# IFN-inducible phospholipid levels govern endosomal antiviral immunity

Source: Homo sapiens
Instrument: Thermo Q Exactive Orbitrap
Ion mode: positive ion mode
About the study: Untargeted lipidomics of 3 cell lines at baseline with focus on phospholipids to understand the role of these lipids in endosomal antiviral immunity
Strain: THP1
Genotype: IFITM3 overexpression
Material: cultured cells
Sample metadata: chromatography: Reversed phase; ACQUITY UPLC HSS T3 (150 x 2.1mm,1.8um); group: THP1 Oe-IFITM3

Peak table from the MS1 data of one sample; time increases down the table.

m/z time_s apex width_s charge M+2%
332.3310 807 1.8e5 5 1 -
158.0119 807 1.8e5 6 - -
232.0843 807 1.8e5 5 - -
304.2998 807 1.8e5 5 1 -
175.0488 807 1.8e5 5 - -
132.0845 807 1.7e5 4 - -
289.1281 807 1.7e5 5 - -
231.0751 807 1.6e5 5 - -
178.0503 807 1.5e5 7 - -
179.0477 807 1.5e5 5 - -
365.1053 807 1.4e5 7 - -
176.0354 807 1.3e5 5 - -
192.0416 807 1.3e5 5 - -
200.0353 807 1.3e5 6 - -
224.0548 807 1.2e5 5 - -
258.0885 807 1.2e5 3 - -
192.0074 807 1.1e5 6 - -
214.0485 807 1.1e5 5 - -
241.0810 807 1.1e5 3 - -
157.0145 807 1.1e5 5 - -
232.0367 807 1.1e5 5 - -
173.0220 807 1.1e5 4 - -
283.0853 807 1.1e5 5 - -
226.0537 807 1.1e5 3 - -
201.0333 807 1.0e5 5 - -
175.0288 807 1.0e5 4 - -
258.0019 807 9.8e4 4 - -
232.0731 807 9.8e4 5 - -
222.0214 807 9.7e4 3 - -
177.0440 807 9.5e4 4 - -
191.0099 807 9.4e4 5 - -
204.9540 807 9.3e4 10 - -
180.9949 807 8.8e4 4 - -
175.9989 807 8.8e4 5 - -
326.3780 807 8.6e4 5 - -
174.0198 807 8.4e4 5 - -
162.0004 807 8.3e4 5 - -
243.0802 807 8.0e4 3 - -
180.0110 807 7.5e4 5 - -
159.0096 807 7.4e4 5 - -
